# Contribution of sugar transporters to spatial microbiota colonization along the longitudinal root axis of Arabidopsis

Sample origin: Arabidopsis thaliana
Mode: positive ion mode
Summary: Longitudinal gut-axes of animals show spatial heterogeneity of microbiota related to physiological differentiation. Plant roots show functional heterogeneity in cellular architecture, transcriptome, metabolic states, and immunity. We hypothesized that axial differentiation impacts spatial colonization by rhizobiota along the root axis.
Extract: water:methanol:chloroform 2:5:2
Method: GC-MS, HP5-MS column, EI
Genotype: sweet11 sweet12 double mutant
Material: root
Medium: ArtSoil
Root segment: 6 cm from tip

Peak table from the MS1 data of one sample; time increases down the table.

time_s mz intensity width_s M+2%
1111 197.0 3.7e3 2 -
1111 331.1 2.8e3 2 -
1113 343.1 2.3e3 2 -
1113 315.1 1.6e4 2 17
1113 299.1 1.5e4 2 15
1113 217.1 1.2e4 5 -
1113 387.2 7.9e3 2 -
1113 191.0 7.2e3 3 -
1113 389.1 4.6e3 2 19
1113 305.1 2.3e3 2 -
1113 246.1 2.0e3 2 -
1115 129.0 3.8e3 10 -
1118 221.0 6.1e3 2 -
1118 295.1 3.9e3 1 -
1119 204.1 1.2e4 2 12
1119 361.2 3.7e3 2 -
1126 430.2 4.6e3 2 26
1126 205.0 3.4e3 2 -
1126 520.2 2.3e3 2 -
1127 360.1 3.9e3 2 -
1137 204.1 1.7e4 2 -
1137 361.1 8.3e3 2 19
1140 130.0 6.0e3 3 -
1140 189.0 3.5e3 4 -
1140 289.1 3.0e3 2 -
1140 115.0 2.8e3 4 -
1140 143.0 2.8e3 4 -
1140 259.1 2.6e3 2 -
1140 305.1 2.0e3 2 -
1141 407.2 3.3e3 2 21
1141 215.0 3.0e3 2 -
1141 243.1 3.1e3 2 -
1142 218.1 6.5e3 3 -
1142 319.1 5.6e3 2 -
1142 257.1 4.3e3 2 -
1142 155.0 3.2e3 3 -
1142 159.0 2.1e3 2 -
1142 83.0 2.1e3 3 -
1142 273.1 1.3e4 2 14
1142 363.2 1.1e4 2 18
1142 117.0 1.0e4 4 -
1142 231.1 4.4e3 3 -
1142 245.1 4.1e3 3 -
1142 157.0 3.7e3 3 -
1142 183.0 3.3e3 2 -
1142 229.1 2.9e3 3 -
1142 97.0 2.1e3 8 -
1143 383.3 5.0e3 1 10
1143 247.0 2.0e3 3 -
1144 116.0 2.4e3 2 -
1144 161.0 2.0e3 2 -
1146 129.0 7.2e3 2 -
1146 289.1 3.7e3 2 -
1146 331.1 2.8e3 2 -
1146 172.1 1.1e4 2 9
1146 103.0 7.7e3 9 -
1146 169.0 6.1e3 2 -
1146 271.1 6.0e3 2 -
1146 243.1 5.3e3 2 -
1146 319.1 3.2e3 2 -
1146 156.1 2.9e3 2 -
1146 84.0 2.9e3 2 -
1146 100.0 2.7e3 2 -
1146 229.0 2.3e3 2 -
1146 184.0 2.1e3 3 -
1147 200.1 4.0e3 2 -
1148 191.0 1.3e4 3 -
1148 133.0 1.2e4 2 -
1148 145.1 9.3e3 2 -
1148 266.0 5.3e3 2 -
1148 192.0 3.5e3 3 -
1148 235.0 2.8e3 2 -
1148 414.1 2.6e3 2 -
1148 225.0 2.4e3 2 -
1148 176.9 2.3e3 3 -
1148 534.0 2.1e3 2 -
1148 265.0 1.6e4 2 -
1148 279.1 1.5e4 2 -
1148 399.0 1.4e4 2 -
1148 205.0 1.4e4 2 -
1148 339.0 1.2e4 2 -
1148 461.0 1.1e4 2 -
1148 475.0 1.0e4 2 -
1148 577.2 9.6e3 2 -
1148 489.1 9.5e3 2 -
1148 459.0 6.5e3 2 -
1148 535.0 5.8e3 2 -
1148 193.0 5.6e3 2 19
1148 206.0 5.5e3 2 -
1148 413.1 5.4e3 2 -
1148 249.0 4.9e3 2 -
1148 219.1 4.5e3 3 -
1148 353.1 4.3e3 2 -
1148 251.0 4.2e3 2 -
1148 87.0 3.6e3 2 -
1148 491.1 3.5e3 2 17
1148 462.9 3.5e3 2 15
1148 323.0 3.5e3 2 -
1148 477.0 3.4e3 2 15
1148 285.0 3.2e3 2 -
1148 473.0 3.0e3 2 -
1148 163.0 3.0e3 2 -
1148 132.0 2.6e3 4 -
1148 299.1 2.3e3 2 23
1148 387.0 2.2e3 2 27
1148 161.0 2.1e3 2 -
1148 519.0 2.1e3 2 -
1148 385.0 5.5e3 2 -
1148 579.2 4.2e3 1 18
1148 487.1 3.5e3 2 -
1148 460.0 3.4e3 2 -
1148 563.1 3.2e3 2 -
1148 533.0 3.1e3 2 -
1148 382.9 2.8e3 2 -
1148 537.0 2.6e3 1 19
1148 263.0 2.4e3 2 -
1148 549.1 2.4e3 2 -
1148 443.1 2.2e3 2 -
1155 175.0 2.0e3 3 -
1155 175.1 2.6e3 1 -
1156 217.1 1.3e4 3 -
1156 204.1 8.9e3 3 -
1156 205.0 3.0e3 4 -
1156 361.1 5.1e3 2 -
1156 362.1 2.1e3 2 -
1157 219.1 2.2e3 4 -
1160 371.3 8.8e3 1 10
1160 203.0 2.2e3 2 -
1167 267.0 2.5e3 2 -
1168 361.1 4.3e3 2 19
1169 179.0 2.2e3 2 -
1171 221.1 5.3e3 2 -
1171 70.0 2.4e3 2 -
1171 220.1 2.0e3 2 -
1171 218.1 1.4e4 2 -
1171 219.1 5.1e3 2 -
1171 355.1 4.1e3 2 22
1171 260.1 3.5e3 2 19
1171 273.1 3.4e3 2 -
1171 258.1 2.7e3 2 -
1171 157.1 2.5e3 2 -
1171 100.0 2.4e3 2 -
1171 102.0 2.2e3 2 -
1171 143.0 2.2e3 2 -
1171 158.0 2.1e3 2 -
1171 246.1 1.2e4 2 17
1171 232.1 9.8e3 2 11
1171 345.2 5.8e3 2 20
1171 129.0 5.1e3 3 -
1171 128.0 4.0e3 2 -
1171 373.2 3.4e3 2 -
1171 142.1 3.3e3 2 -
1171 68.0 2.6e3 2 -
1171 295.1 2.4e3 2 -
1171 374.1 2.1e3 2 -
1171 283.0 2.0e3 3 -
1171 445.2 2.4e3 2 -
1171 116.0 2.2e3 3 -
1175 117.0 6.3e3 3 -
1175 132.0 3.8e3 2 -
1175 397.4 4.1e3 2 12
1175 145.0 3.1e3 2 -
1185 361.1 2.5e3 3 -
1185 227.1 5.1e3 1 19
1186 204.1 9.4e3 2 -
1186 331.1 2.0e3 2 -
1186 129.0 7.3e3 6 -
1197 278.1 2.3e3 2 -
1197 101.0 1.0e4 2 -
1197 102.1 7.1e3 2 -
1197 89.0 6.8e3 2 -
1197 109.0 6.6e3 2 -
1197 115.0 6.3e3 2 -
1197 156.0 5.4e3 2 -
1197 181.0 4.3e3 2 -
1197 234.1 4.0e3 2 -
1197 202.1 3.8e3 2 -
1197 167.0 3.5e3 2 -
1197 275.1 3.5e3 2 -
1197 114.0 2.2e3 2 -
1198 145.1 1.6e4 2 -
1198 450.2 1.6e4 2 -
1198 347.1 1.5e4 2 -
1198 247.1 1.5e4 2 -
1198 306.1 1.4e4 2 -
1198 293.1 1.3e4 2 -
1198 232.1 1.2e4 2 -
1198 241.1 1.1e4 2 -
1198 163.1 1.0e4 2 16
1198 183.0 1.0e4 2 -
1198 177.0 1.0e4 2 21
1198 227.1 9.5e3 2 -
1198 81.0 8.4e3 2 -
1198 317.2 8.3e3 2 -
1198 142.0 8.3e3 2 -
1198 307.1 8.1e3 2 18
1198 292.1 7.5e3 2 -
1198 113.0 7.1e3 2 -
1198 173.0 7.0e3 2 -
1198 141.0 6.7e3 2 -
